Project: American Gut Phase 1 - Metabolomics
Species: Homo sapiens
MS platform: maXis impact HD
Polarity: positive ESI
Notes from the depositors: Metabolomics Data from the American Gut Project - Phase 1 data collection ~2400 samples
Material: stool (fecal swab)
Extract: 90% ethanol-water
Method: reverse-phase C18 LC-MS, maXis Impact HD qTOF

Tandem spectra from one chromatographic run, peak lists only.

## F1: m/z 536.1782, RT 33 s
117.0512,2  132.0997,2  135.0284,6  136.0641,2  136.9287,2  137.0440,20  151.1303,2  152.0552,100  153.0564,11  164.0793,2  174.0405,4  184.9727,3  186.0821,2  190.2415,2  196.0981,2  268.1048,16  269.0832,4  270.1291,2  284.1003,17  316.0995,2  331.1126,3  501.8632,2

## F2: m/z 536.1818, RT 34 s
110.0372,2  117.0520,3  135.0274,2  137.0444,30  138.0509,3  152.0553,100  153.0569,19  196.1001,2  218.9908,2  237.1254,2  268.1033,16  269.0904,5  275.0740,3  280.0935,2  282.1268,2  284.0969,7  285.1057,2  290.0644,2  335.2100,2  366.1184,2  374.0791,2  534.2297,2

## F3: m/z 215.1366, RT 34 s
84.0781,3  114.0688,2  116.0688,22  119.0850,2  124.0702,2  130.0882,4  132.9322,3  138.0449,2  142.0861,4  157.0088,3  158.0241,4  165.0091,4  168.0612,3  168.1133,4  173.9877,3  180.0619,3  185.9812,3  187.0306,2  194.0911,3  196.1091,6  199.0254,2  215.1386,100

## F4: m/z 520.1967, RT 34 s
135.0305,4  137.0445,81  138.0415,5  147.1163,2  152.0551,100  153.0562,9  159.0291,3  168.0664,2  174.0369,2  242.9928,2  252.1090,8  253.0934,6  268.1037,31  269.1053,11  270.1160,3  271.2333,2  291.0678,3  373.0576,2  375.0046,2  408.0647,2  447.1581,2  501.4738,2

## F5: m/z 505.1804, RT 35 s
117.0520,2  119.0304,4  136.0608,22  136.9836,2  137.0439,100  138.0475,7  152.0514,2  159.0298,7  175.0380,2  233.1486,3  250.8100,2  252.1065,23  253.1092,6  254.1076,2  269.1134,3  275.0756,7  311.9786,2  317.1060,2  328.0480,2  346.0814,3  414.9289,2  483.0568,2

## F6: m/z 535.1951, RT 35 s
135.0283,7  137.0419,10  138.0547,3  152.0347,5  152.0553,100  153.0591,8  154.0583,2  174.0352,2  194.0726,2  229.1230,3  250.9876,2  268.1059,11  269.0978,4  281.1034,4  284.0947,19  288.0678,2  290.0785,2  326.0331,2  348.2370,2  354.0168,2  397.0198,2  487.0790,2

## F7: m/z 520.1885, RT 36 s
120.0896,1  132.0903,1  135.0303,2  136.0601,4  137.0442,20  138.0456,2  151.0499,1  152.0287,4  152.0557,100  153.0341,2  153.0599,8  154.0582,1  189.0107,1  249.0320,1  252.1028,4  253.1096,1  267.1478,1  268.1030,13  269.1085,4  290.0849,1  369.0049,1  377.9977,1

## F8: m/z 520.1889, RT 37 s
84.9172,2  99.0415,1  130.0488,1  134.0433,1  135.0289,5  137.0441,22  152.0549,100  153.0611,6  159.0252,2  207.0439,1  253.0949,2  268.1031,18  269.1033,3  270.1078,1  271.0158,1  275.0745,3  298.1058,1  359.0484,1

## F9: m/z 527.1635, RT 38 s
104.1081,8  135.0284,7  137.0448,27  151.9614,6  152.0528,20  159.0260,70  160.0289,6  225.0411,6  252.0544,5  260.1002,5  268.1071,6  274.1617,6  275.0751,100  276.0752,24  289.0528,5  293.0890,6  305.9919,6  310.0430,7  323.8295,7  324.0688,7  465.1601,7  527.1662,13

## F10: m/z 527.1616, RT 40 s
113.0949,3  117.0528,6  137.0437,22  137.9770,5  152.0549,17  153.0521,3  158.9959,3  159.0264,48  160.0210,9  194.0459,3  224.0381,7  252.0728,3  266.0276,4  266.8941,4  268.1072,3  273.0954,3  275.0721,100  276.0774,21  293.0509,3  297.9878,3  425.9813,4  496.9287,4

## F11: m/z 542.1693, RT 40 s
137.0433,27  139.0506,11  152.0567,51  153.0552,16  159.0242,30  174.0372,64  175.0199,10  208.0155,13  274.9857,9  275.0790,37  290.0874,100  291.0508,11  291.0827,19  292.0915,17  320.1653,8  324.9885,9  330.0325,9  357.0296,8  370.1389,8  413.1251,10  441.1045,9  451.2528,9

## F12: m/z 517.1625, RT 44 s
120.0812,8  145.0592,7  153.0618,7  159.0264,45  198.9798,6  231.1119,8  236.0076,6  242.0300,6  275.0752,100  276.0872,14  278.9834,8  299.1016,7  345.0461,6  352.0641,11  353.0306,7  353.1820,6  369.1132,7  371.0621,7  385.0813,6  396.8360,5  471.0963,8  485.5774,9

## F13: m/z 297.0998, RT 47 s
95.0493,8  122.0681,56  123.0722,7  135.0672,9  152.0558,15  153.0616,7  166.0678,7  177.1591,7  180.0662,9  181.0345,6  182.0869,6  189.1068,7  223.1084,8  235.1160,8  243.1445,8  257.2483,7  265.1128,7  275.8632,9  275.9512,9  295.0770,13  295.1201,8  297.0994,100

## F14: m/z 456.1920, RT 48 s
166.0824,6  173.0678,7  198.0741,5  210.0452,5  211.1120,7  214.1194,8  220.0368,5  229.0712,7  232.9463,7  233.0879,5  233.8916,5  251.0954,8  269.1065,8  273.0631,7  277.1114,6  293.0785,16  377.0771,5  395.0875,7  425.1564,5  438.1354,5  456.1924,100

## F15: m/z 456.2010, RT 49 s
120.0814,9  143.9804,5  166.0859,38  182.0138,8  212.0866,9  214.1214,10  215.1329,7  220.9991,7  251.0974,17  260.0425,6  269.0630,7  270.1184,10  284.9652,9  292.9879,7  293.0981,6  349.9644,6  367.1814,6  377.1734,6  379.9603,8  381.9865,11  395.1025,6  456.1952,100

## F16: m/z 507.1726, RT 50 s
117.9851,8  149.0314,10  166.0853,6  173.8382,7  213.1006,11  242.0847,8  252.0815,7  256.9951,7  265.0472,10  265.0795,100  266.0764,15  267.1289,12  268.1382,9  280.0384,10  284.1066,10  298.0916,11  341.0703,7  346.0513,7  373.0608,9  405.8989,7  406.1764,12  484.9845,7

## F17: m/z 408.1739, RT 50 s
86.0948,3  120.0794,87  127.0499,13  129.1021,3  134.9426,3  156.1118,3  166.0423,3  166.0866,100  167.0704,2  167.0905,2  183.0055,6  183.0668,3  192.0334,3  197.0387,2  218.9627,4  234.0589,2  260.1297,3  263.0080,3  265.1130,3  296.0933,3  300.0893,3  321.2116,3

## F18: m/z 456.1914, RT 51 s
91.0515,6  124.0055,5  166.0904,6  167.0870,6  178.0553,10  198.9782,9  210.0461,6  211.0458,6  215.1386,21  225.1061,5  228.0791,9  240.1034,7  251.0971,13  269.1161,11  290.0684,6  298.0979,9  332.0665,8  365.0982,9  413.0252,8  433.9817,5  437.1450,5  456.1968,100

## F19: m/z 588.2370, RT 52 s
117.0534,7  118.0544,6  235.1051,6  259.1008,9  260.9826,6  269.1028,12  274.2647,8  275.0007,7  303.0384,7  303.1075,7  345.1301,7  360.1405,7  405.1701,7  423.1897,8  428.0386,6  464.1328,6  487.9167,6  519.7749,6  527.1795,8  548.1218,9  586.0419,10  588.2361,100

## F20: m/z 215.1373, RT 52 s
116.0689,100  117.0618,7  144.1017,10  154.9411,5  158.0890,8  170.0795,5  193.9126,5  196.1107,5  215.1389,72

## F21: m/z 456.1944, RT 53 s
120.0818,5  166.0669,4  180.9909,5  210.0344,5  213.0750,4  215.1362,5  217.0617,6  233.0737,5  242.9374,6  246.1213,5  251.1054,9  253.0306,4  256.9676,4  269.1096,9  295.9842,5  296.0255,5  345.0701,5  374.9547,5  411.0294,5  444.8246,7  454.1736,4  456.1953,100

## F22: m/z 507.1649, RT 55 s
80.9470,4  149.0309,12  150.0332,4  166.0852,5  167.1605,7  261.0438,5  264.9919,6  265.0770,100  266.0769,6  267.0816,5  267.1301,5  269.0936,5  285.1273,9  287.0514,7  292.0358,6  313.0739,6  364.1035,6  371.9248,5  394.0214,7  394.0816,6  440.0740,5  486.1479,5

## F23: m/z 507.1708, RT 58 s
138.0549,4  149.0321,23  162.0598,4  170.9946,4  229.0083,4  262.0823,7  263.0262,4  265.0796,100  266.0796,17  267.1297,9  268.1243,11  277.0247,4  277.0499,6  279.1302,4  288.0631,4  297.1090,4  309.0514,7  360.0302,5  383.1204,4  412.0416,5  453.1083,4  459.9992,6

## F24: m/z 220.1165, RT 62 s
86.0944,12  90.0555,34  98.0220,9  110.0707,6  115.0952,6  116.0355,12  157.0137,6  173.0770,8  175.0841,8  184.0980,6  186.0803,6  201.0464,4  201.0923,4  201.1238,10  202.0578,9  202.1009,18  220.1191,100

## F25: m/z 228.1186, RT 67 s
105.0323,9  108.0726,11  116.0702,8  130.9961,6  135.9044,8  136.9292,5  137.1038,13  181.0927,6  186.9518,12  187.0938,7  192.0928,10  204.0537,9  204.9651,6  209.0893,5  228.1192,100

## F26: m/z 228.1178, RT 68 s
89.0603,5  122.9459,6  127.0592,8  155.9775,5  166.0849,7  169.9728,9  180.9008,4  181.9529,8  186.9097,5  186.9436,5  195.0455,5  201.0088,5  204.9812,8  210.1035,12  210.9691,7  211.1265,5  228.1185,100

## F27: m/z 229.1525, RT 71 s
97.9929,9  104.0412,12  119.9769,12  125.9627,13  163.9625,10  165.1006,14  173.0768,15  175.0797,15  183.1490,18  186.9486,20  200.9643,12  206.9637,16  210.0875,12  227.0920,9  227.1999,12  229.1536,100

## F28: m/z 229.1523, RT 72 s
97.9676,10  99.0333,9  114.9696,24  128.9506,18  143.9693,9  144.9284,13  145.9325,14  155.0148,14  165.0467,9  170.0809,12  173.0740,12  186.9539,9  189.0000,10  195.0664,14  195.1004,25  205.0552,22  207.0522,13  210.1308,9  224.9329,15  229.1547,100

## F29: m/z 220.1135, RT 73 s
85.0681,6  90.0541,42  95.0480,6  98.0196,11  121.0761,7  123.0777,7  175.0896,4  185.0992,8  187.0596,9  202.1041,15  215.8758,6  217.1012,5  220.1155,100

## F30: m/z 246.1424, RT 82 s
86.0596,62  86.0959,51  132.0987,94  133.0958,62  145.0955,40  160.1114,55  162.0592,100  163.0258,68  176.0935,60  177.0464,62  182.1221,94  183.0619,38  189.1039,40  194.9178,57  198.9239,57  210.0720,57  227.0188,85  227.0443,47  228.1292,77  229.1240,62  229.1701,47  243.0681,62

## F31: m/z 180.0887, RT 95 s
119.0521,16  134.0389,10  136.0533,9  140.0789,7  145.0639,6  145.0814,9  157.9701,8  159.0064,6  163.1353,7  165.0439,8  172.0999,7  180.0882,100

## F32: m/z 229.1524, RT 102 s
82.0621,7  89.9385,6  97.9880,6  125.0655,6  127.1441,6  136.0721,6  143.0277,6  145.9292,4  154.9476,8  164.0900,9  169.9797,6  186.9673,8  204.9646,9  209.1052,4  210.0754,13  210.1176,4  214.0434,6  214.9692,10  219.0140,7  224.0178,5  229.1535,100

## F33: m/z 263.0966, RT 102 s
100.0476,4  132.9967,5  170.0198,4  174.1057,4  193.0213,11  195.0582,4  222.0723,4  223.0722,4  231.0705,4  232.0771,8  233.0689,4  239.0313,9  239.1452,4  245.0843,5  250.9378,7  263.0935,100

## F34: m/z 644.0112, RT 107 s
155.0821,11  177.9989,12  242.9624,10  309.0953,8  325.0802,8  376.8944,7  436.0097,10  492.7708,8  493.2217,8  514.0876,8  519.0483,8  521.4701,9  545.5228,11  556.5768,8  565.0007,7  576.9789,9  607.0366,8  615.9045,7  621.1316,7  627.0160,9  642.3079,11  644.0140,100

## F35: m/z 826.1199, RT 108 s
175.0407,4  188.0675,27  196.2142,3  205.0978,27  205.9484,3  206.9637,3  311.9819,3  329.9324,3  331.9561,5  347.1277,4  393.9691,6  456.0078,4  478.0037,4  488.5503,3  496.0200,3  527.6003,4  540.0059,18  618.0267,4  622.0255,100  623.0273,14  638.1501,4  720.0507,5

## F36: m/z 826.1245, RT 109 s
144.0874,4  146.0612,6  159.0921,3  188.0422,2  188.0697,31  205.0961,32  206.0993,3  227.9165,3  268.0765,2  279.1341,2  285.9458,2  289.9374,3  333.8811,2  477.9857,6  535.0186,2  540.0052,10  621.9725,6  622.0292,100  623.0305,16  624.0346,4  625.0422,3  630.3200,2

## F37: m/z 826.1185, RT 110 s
91.0403,3  146.0542,4  170.0587,6  188.0696,23  205.0969,21  206.0990,5  209.1196,2  244.9277,2  246.9336,3  271.0790,3  377.0261,3  395.9612,5  413.9802,4  415.9718,4  457.9836,5  475.9958,5  477.9941,3  540.0073,3  622.0305,100  623.0343,21  644.9039,3  747.0175,3

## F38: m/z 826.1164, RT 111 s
146.0583,2  159.0885,3  188.0691,26  205.0948,22  206.0984,2  232.9222,2  234.9192,2  345.9095,2  353.9644,2  354.1380,2  393.9858,2  413.9716,3  416.9654,2  455.9844,3  477.9952,4  540.0117,6  571.1907,2  621.9454,3  622.0273,100  623.0379,16  624.0229,3  625.0374,2

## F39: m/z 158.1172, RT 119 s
84.9354,7  95.0836,5  106.9905,14  112.1097,6  116.9747,8  117.0410,9  117.9616,5  128.9487,5  130.0678,7  135.9435,7  139.0310,6  140.0756,6  140.1073,44  152.9970,5  155.0303,6  158.1183,100

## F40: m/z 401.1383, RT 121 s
164.0660,7  175.0738,14  176.0797,29  177.0854,12  181.0832,14  186.0617,7  191.0709,22  192.0744,14  205.8784,6  206.0931,79  207.1005,86  208.0938,8  215.1429,7  222.1086,27  229.1544,6  265.1287,100  266.1371,58  267.1332,6  275.0992,8  303.8745,7  308.0344,7  363.0756,7

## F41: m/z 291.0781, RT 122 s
99.0397,5  114.0526,6  116.0563,5  129.0668,9  136.0635,8  142.0435,6  144.0811,8  145.1021,10  162.0786,6  163.1049,6  177.0399,6  178.0852,6  182.0698,7  186.9254,6  195.0523,6  215.0379,6  216.0697,6  221.0673,5  251.0791,13  289.0876,100  289.1718,24  291.0786,49

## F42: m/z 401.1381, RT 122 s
148.0672,4  161.0546,5  163.0753,5  171.1476,5  175.0751,26  176.0813,17  177.0843,7  179.1151,4  191.0703,30  192.1021,6  205.0857,6  206.0923,37  207.0318,5  207.1000,100  208.1024,5  222.1091,8  240.7802,5  265.1301,68  265.9785,5  266.1321,39  399.0918,4  401.1346,5

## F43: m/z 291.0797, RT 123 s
104.0427,5  132.0755,6  144.1022,10  156.0842,4  174.1132,10  176.0001,5  189.0402,6  198.0712,4  216.9081,6  217.0377,7  226.0510,8  231.0473,5  238.1544,7  245.1180,5  266.0900,5  271.1197,5  273.0859,5  273.1245,4  289.0481,7  289.0853,100  289.1648,5  291.0809,43

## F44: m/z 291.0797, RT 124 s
115.0047,3  127.0399,3  130.0662,3  131.0846,3  136.0796,3  161.0870,3  171.1119,6  177.0420,4  198.0788,6  201.1023,5  221.0729,5  226.0454,3  228.0626,3  228.1117,3  229.1505,3  231.0796,7  232.0893,6  235.0349,4  245.1506,3  273.1338,5  289.0875,100  291.0807,33

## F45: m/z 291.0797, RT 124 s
120.0788,2  128.1044,3  139.0543,3  157.0963,2  168.9890,2  186.0983,3  190.0974,2  197.0762,3  202.1106,3  203.0596,2  207.0538,4  231.0836,4  233.0633,3  240.1526,3  243.1441,4  246.2427,3  247.0805,3  271.1056,4  273.1216,2  289.0886,100  289.1739,2  291.0812,43

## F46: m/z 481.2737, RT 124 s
86.0954,7  116.0714,21  138.0543,5  140.0683,3  144.0483,3  204.0814,5  229.1526,100  230.1566,3  231.1559,5  233.0748,3  243.0684,3  245.1173,3  275.1086,20  276.1041,4  290.0681,4  309.0638,3  310.1791,3  399.9704,4  402.0795,3  457.0830,3  457.2419,3  461.9526,4

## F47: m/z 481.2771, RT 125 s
86.0930,9  97.0294,7  116.0695,13  128.9801,7  138.0550,13  187.0717,7  207.0748,9  227.1894,7  229.1540,100  230.1578,19  231.1661,8  252.1254,10  275.1067,32  276.1097,10  280.1309,7  283.9927,7  303.1487,8  322.1338,8  343.1429,9  391.7982,9  392.2262,9  435.0035,8

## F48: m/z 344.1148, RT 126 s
143.0858,5  153.9745,5  179.0131,7  181.0839,12  182.0939,5  193.0268,6  194.0379,6  205.0872,8  222.0325,5  225.0602,16  237.0571,100  238.0609,17  239.0518,5  239.1383,6  284.1337,7  285.1466,8  309.1455,6  326.0754,5  326.1043,15  326.1790,10  327.1097,5  342.1613,8

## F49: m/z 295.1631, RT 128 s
87.0960,9  101.0581,6  121.0722,4  139.1160,5  149.1096,11  177.1021,19  178.1187,7  182.0751,8  193.1194,5  195.1108,9  205.0968,7  219.0931,8  219.1162,7  224.1185,4  242.8266,4  267.8838,7  275.1025,5  277.1204,4  280.1544,5  292.0617,5  293.1448,15  295.1661,100

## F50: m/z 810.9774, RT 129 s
110.0596,7  128.0690,14  138.0556,29  146.0807,7  168.0650,22  170.0810,25  186.0737,8  188.0902,100  189.0841,9  204.0863,8  218.0657,12  403.1380,5  405.1445,8  421.1429,8  421.2019,5  422.1499,7  423.1568,5  608.2277,42  609.2392,18  626.2406,6  705.6014,5  796.3234,6

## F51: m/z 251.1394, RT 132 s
84.0809,76  115.0878,80  116.0710,72  118.0825,50  123.0832,52  152.0688,48  161.0945,52  162.0868,46  166.0464,54  171.1042,76  172.1052,61  191.1141,50  191.9428,74  194.2119,78  203.0780,46  206.1143,50  215.0120,59  216.1261,100  232.0621,52  232.0914,65  234.0731,50  234.0997,52

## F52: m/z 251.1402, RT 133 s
115.0722,7  121.0644,7  121.0754,8  123.0907,12  136.0733,7  151.0897,7  152.0674,6  171.1061,5  176.0955,6  179.0833,5  186.1189,6  190.0795,6  193.0840,11  204.0663,5  207.1129,5  210.9034,7  211.0046,7  227.1151,9  232.0852,7  233.1140,6  233.1371,10  251.1370,100

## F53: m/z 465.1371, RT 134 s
123.0756,8  124.0372,8  127.0736,11  128.0419,8  131.0107,8  149.0748,9  199.0683,9  248.0954,10  285.0994,8  296.1083,8  301.1477,12  335.0726,8  361.1326,13  372.1688,10  374.7579,9  401.1239,10  444.2303,14  445.1418,10  448.1790,9  462.2766,8  463.1904,13  465.1376,100

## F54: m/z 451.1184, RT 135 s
125.0183,14  144.0766,11  145.0874,10  157.0934,10  225.0968,9  246.0777,12  249.0892,15  256.0279,9  261.0842,11  270.0571,11  270.9356,15  271.0816,9  291.1564,11  331.1768,31  332.1595,10  333.1711,11  371.1656,13  378.1246,13  382.1469,11  409.2089,9  448.2524,10  451.1209,100

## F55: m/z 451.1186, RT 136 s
136.0784,9  194.1151,7  194.1540,12  201.0762,7  224.1178,7  231.1178,7  233.0402,7  249.0943,8  256.0703,7  273.1977,10  283.0709,8  321.1891,7  332.1538,9  334.1780,7  375.1225,7  389.1269,7  389.1576,7  433.1284,7  434.2285,7  435.1206,9  449.1944,10  451.1210,100

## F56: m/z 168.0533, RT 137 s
84.9573,9  108.0324,3  111.0164,2  115.0034,3  117.0381,5  117.9690,3  120.0729,2  120.0879,4  123.0889,3  126.0447,18  139.0501,25  144.9601,4  158.0214,5  168.0530,100

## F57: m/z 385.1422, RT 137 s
179.0149,7  181.0853,56  182.0887,6  191.0940,5  194.0388,21  195.0437,5  196.0533,7  205.0862,11  206.0904,9  207.0985,5  222.1117,10  225.0569,17  227.0724,13  237.0565,100  238.0598,11  264.1204,6  296.0894,6  314.1034,26  315.1071,5  326.1051,50  327.1067,7  385.1421,93

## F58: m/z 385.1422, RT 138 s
179.0163,7  181.0850,54  182.0884,5  191.0924,7  193.0312,5  194.0388,28  195.0995,6  196.0538,9  205.0852,9  206.0876,8  207.0112,4  221.1040,6  222.1123,9  225.0557,22  227.0743,6  237.0565,100  238.0605,14  264.1201,4  314.1044,26  326.1043,46  327.1061,7  385.1423,74

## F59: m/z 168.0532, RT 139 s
84.9558,8  89.0605,5  118.0361,3  120.0243,4  125.9856,7  134.0427,4  139.0483,16  146.0403,10  148.0566,4  149.9636,2  155.0447,5  168.0543,100

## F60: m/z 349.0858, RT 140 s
99.0345,5  130.0658,5  133.0143,5  139.0167,5  158.0764,5  172.0969,5  177.0409,9  203.0518,6  203.0983,5  211.0468,5  224.2101,6  228.9971,5  249.0353,9  277.3394,6  280.0255,5  291.0703,8  292.0776,6  329.1062,5  334.1684,5  347.0343,5  347.1624,16  349.0851,100

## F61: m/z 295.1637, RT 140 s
83.0480,3  89.0597,3  101.0574,2  103.0360,9  118.0660,2  126.0924,2  131.0701,4  132.0823,3  133.0797,7  136.0709,2  142.0473,2  147.0625,2  177.1112,4  182.1289,2  195.1118,27  196.1152,3  236.1649,2  251.1441,3  258.0723,2  271.1175,2  278.1232,2  295.1648,100

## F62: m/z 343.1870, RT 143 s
86.0927,4  123.0530,4  126.0890,24  145.1049,5  163.0683,5  172.0955,100  173.0990,12  175.0775,4  180.0642,17  185.0242,6  198.0769,12  207.1206,5  229.1456,7  237.0572,15  253.1308,6  258.2152,4  264.1303,6  284.0969,5  291.1284,8  327.2046,7  341.1791,26  343.1911,7

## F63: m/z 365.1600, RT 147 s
305.1566,12  306.1593,2  363.1615,100  365.1652,6
